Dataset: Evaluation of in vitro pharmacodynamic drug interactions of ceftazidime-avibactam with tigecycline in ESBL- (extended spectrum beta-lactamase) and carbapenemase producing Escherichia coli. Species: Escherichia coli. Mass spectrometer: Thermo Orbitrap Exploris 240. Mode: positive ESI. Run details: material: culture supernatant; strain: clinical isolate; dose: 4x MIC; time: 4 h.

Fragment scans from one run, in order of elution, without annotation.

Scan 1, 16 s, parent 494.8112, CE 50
228.402 999
228.435 805
249.508 163
309.202 147
197.604 121
186.612 120
480.614 116
199.870 115
223.154 115

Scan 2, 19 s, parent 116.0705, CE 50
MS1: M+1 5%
70.065 999
116.071 198

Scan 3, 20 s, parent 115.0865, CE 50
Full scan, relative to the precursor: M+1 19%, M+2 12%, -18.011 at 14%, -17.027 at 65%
70.065 999
115.087 92

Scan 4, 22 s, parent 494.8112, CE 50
228.408 999
228.440 217
165.392 84
207.691 78
104.346 76
376.638 72
115.136 71

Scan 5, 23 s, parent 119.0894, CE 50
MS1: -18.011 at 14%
73.084 999
104.557 715
63.800 579
74.638 572
40.639 541
52.793 537
41.401 520
60.661 504
70.454 494

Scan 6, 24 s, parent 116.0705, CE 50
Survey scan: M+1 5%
70.065 999
116.071 217

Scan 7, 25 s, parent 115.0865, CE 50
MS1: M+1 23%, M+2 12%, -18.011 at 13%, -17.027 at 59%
70.065 999
115.087 66
97.075 49

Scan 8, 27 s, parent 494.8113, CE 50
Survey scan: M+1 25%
228.404 999
95.331 357
155.636 355
60.662 353
85.281 320
84.862 312

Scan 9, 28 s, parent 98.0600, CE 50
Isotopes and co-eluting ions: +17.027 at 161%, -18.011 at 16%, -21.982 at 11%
70.065 999
98.060 207

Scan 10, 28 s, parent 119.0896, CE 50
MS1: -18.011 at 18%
73.084 999
94.709 896
77.663 867
70.976 818
49.455 713

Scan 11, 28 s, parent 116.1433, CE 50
70.065 999

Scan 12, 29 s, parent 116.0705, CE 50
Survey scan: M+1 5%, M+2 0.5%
70.065 999
116.071 210

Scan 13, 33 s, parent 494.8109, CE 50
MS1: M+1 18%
228.427 999
94.325 248
192.149 216
76.012 180
157.310 175
146.850 171

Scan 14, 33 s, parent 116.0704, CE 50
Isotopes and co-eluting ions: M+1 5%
70.065 999
116.071 206

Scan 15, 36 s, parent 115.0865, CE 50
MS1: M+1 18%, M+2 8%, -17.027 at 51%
70.065 999
68.730 44
51.113 43
63.634 41

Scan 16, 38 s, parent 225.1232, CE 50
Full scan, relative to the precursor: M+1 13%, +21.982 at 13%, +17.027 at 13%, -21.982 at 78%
84.044 999
86.096 952
98.060 772
111.055 666
225.125 558
125.069 504
133.921 429

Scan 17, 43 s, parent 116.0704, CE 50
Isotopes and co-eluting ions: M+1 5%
70.065 999
116.071 219

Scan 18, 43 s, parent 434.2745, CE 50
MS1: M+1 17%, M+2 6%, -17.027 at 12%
228.407 999
228.439 333
233.154 326
205.159 120
61.595 103
192.895 103

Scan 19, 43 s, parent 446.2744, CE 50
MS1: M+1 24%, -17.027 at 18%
228.418 999
188.143 149
73.047 111
228.391 86
61.366 83
227.136 78
135.223 75
72.342 75
69.163 73
52.647 71

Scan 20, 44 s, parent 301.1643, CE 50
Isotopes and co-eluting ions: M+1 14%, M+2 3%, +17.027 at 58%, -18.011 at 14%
228.408 999
198.076 369
168.878 359
95.470 336
236.335 334
279.439 329
161.737 310
95.133 302

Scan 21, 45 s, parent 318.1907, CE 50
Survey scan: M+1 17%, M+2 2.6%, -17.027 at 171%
228.406 999
228.438 350
185.808 125
251.867 109
135.348 105
109.660 102
233.740 97

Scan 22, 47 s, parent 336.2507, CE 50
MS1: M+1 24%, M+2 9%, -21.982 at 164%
336.253 999
69.070 167
55.054 154
83.086 129
95.086 126
262.300 98
273.768 85

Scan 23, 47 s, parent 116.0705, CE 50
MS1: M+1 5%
70.065 999
116.071 200

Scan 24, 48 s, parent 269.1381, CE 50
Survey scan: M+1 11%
86.097 999
107.086 972
135.080 951
72.081 913
110.072 788
55.054 703
57.070 573
79.054 560
93.070 527
91.054 504

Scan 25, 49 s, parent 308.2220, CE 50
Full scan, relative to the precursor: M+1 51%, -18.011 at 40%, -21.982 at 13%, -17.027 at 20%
196.145 999
57.070 992
308.223 846
55.054 739
67.054 704
291.195 679
81.070 678
79.054 646
91.054 612
290.211 594

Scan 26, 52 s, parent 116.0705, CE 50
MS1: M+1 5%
70.065 999
116.071 202

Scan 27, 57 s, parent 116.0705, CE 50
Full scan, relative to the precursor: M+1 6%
70.065 999
116.071 188

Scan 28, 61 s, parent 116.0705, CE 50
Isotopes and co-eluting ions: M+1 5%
70.065 999
116.071 210

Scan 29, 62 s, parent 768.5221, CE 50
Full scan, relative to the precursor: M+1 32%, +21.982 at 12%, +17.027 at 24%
86.096 999
229.155 992
183.149 936
211.146 734
215.141 619
169.134 510
379.090 330
344.113 314
654.563 312

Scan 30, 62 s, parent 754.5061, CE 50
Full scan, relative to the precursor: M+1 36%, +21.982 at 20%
228.434 999
228.388 705
169.135 479
215.139 269
228.488 230
140.841 191
123.472 183
228.332 168
228.343 165

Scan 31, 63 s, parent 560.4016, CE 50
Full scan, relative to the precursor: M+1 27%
228.402 999
228.434 920
70.065 340
394.539 217
162.230 213
347.724 206
76.260 200
71.011 191

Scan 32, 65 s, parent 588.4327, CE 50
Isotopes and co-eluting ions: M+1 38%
86.097 999
70.065 870
129.856 561
439.726 542
136.155 506
66.939 461

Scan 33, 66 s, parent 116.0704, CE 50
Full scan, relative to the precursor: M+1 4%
70.065 999
116.070 196

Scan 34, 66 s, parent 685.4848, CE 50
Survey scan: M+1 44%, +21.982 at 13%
183.149 999
86.096 964
211.144 581
631.101 377
108.098 374
216.907 357

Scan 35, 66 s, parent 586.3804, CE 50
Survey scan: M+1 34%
86.096 999
513.198 526
456.174 159
245.187 145

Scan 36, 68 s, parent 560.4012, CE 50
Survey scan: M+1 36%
286.074 999
295.943 905
387.311 742
277.132 736

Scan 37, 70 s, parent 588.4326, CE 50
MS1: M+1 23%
228.406 999
86.096 220
169.575 216
193.618 190
88.866 177
89.829 160

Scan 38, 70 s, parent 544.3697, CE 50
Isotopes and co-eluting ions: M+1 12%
70.065 999
177.955 495
513.143 490
121.053 437
72.081 433
431.853 430
406.133 425

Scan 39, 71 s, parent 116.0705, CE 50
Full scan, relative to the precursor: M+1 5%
70.065 999
116.071 206

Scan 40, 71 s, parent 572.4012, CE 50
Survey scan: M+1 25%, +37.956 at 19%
228.418 999
70.065 288
86.097 129
213.327 97
156.428 94

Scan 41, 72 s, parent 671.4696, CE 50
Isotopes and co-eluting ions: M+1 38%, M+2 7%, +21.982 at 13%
86.097 999
169.133 878
72.081 737
381.256 678
125.042 640
471.755 622
183.009 614
322.362 572
262.263 571
376.877 530

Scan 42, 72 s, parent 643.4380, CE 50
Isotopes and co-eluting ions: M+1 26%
70.065 999
169.133 269
323.092 247
79.941 221

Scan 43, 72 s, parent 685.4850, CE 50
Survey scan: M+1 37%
366.355 999
86.097 923
183.150 919
130.866 682

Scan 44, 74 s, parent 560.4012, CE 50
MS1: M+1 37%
228.417 999
264.081 108
126.547 105
124.560 93
64.464 89
94.722 88
63.225 85
407.374 85
131.243 84
76.377 83

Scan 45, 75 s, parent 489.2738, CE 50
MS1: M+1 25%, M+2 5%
228.418 999
70.065 376
86.096 179
82.655 115
150.228 94
101.601 92
310.644 91
194.579 89
73.313 86
197.770 84

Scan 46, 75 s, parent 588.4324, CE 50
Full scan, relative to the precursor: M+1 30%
228.426 999
86.096 448
185.377 352
415.356 329
411.669 322

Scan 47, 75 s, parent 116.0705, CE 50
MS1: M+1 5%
70.065 999
116.071 192

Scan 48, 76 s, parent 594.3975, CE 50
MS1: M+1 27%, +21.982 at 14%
228.425 999
120.281 252
321.639 213
491.312 191
105.091 182

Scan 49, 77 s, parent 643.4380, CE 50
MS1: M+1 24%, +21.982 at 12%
228.409 999
228.440 176
70.065 87
423.668 63
547.116 61
334.534 55
72.611 51

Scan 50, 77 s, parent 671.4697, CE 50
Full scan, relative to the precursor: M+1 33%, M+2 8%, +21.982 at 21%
228.431 999
228.400 595
124.104 215
213.733 211
273.658 210
169.135 208
224.303 195
89.816 189

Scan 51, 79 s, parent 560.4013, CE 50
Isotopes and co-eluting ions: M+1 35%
228.425 999
164.256 351
162.712 327
62.473 323
357.050 316

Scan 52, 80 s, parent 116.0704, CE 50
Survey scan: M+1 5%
70.065 999
116.071 193

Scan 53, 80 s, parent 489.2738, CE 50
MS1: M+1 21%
70.065 999
86.097 515
133.942 443
73.046 407
99.971 361

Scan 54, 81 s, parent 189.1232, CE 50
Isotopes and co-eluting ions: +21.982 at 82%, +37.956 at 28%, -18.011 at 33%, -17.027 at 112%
86.097 999
72.081 680
101.907 393
59.034 381
47.004 340

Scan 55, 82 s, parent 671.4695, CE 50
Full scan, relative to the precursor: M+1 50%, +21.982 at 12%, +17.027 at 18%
228.417 999
165.855 227
86.339 208
314.090 196
118.254 191
88.356 185
211.545 184
148.765 182
134.637 171
183.804 171

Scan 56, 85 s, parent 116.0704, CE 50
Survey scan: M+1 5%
70.065 999
116.070 217

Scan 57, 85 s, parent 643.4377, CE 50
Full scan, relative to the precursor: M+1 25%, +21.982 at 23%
228.418 999
70.065 82
408.421 71
117.433 63

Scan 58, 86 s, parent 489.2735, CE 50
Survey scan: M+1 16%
70.065 999
228.427 935
86.096 760
111.669 485
61.253 399
186.547 380
90.172 370
226.525 369
79.187 367
435.661 354

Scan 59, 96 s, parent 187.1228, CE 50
187.124 999
70.065 817
72.081 172
118.860 150
43.057 135

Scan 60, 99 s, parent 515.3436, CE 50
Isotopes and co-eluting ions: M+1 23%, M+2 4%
86.096 999
70.065 666
72.081 365
98.096 345
170.055 271
231.776 269
116.991 268
101.993 259
76.929 258
213.125 255
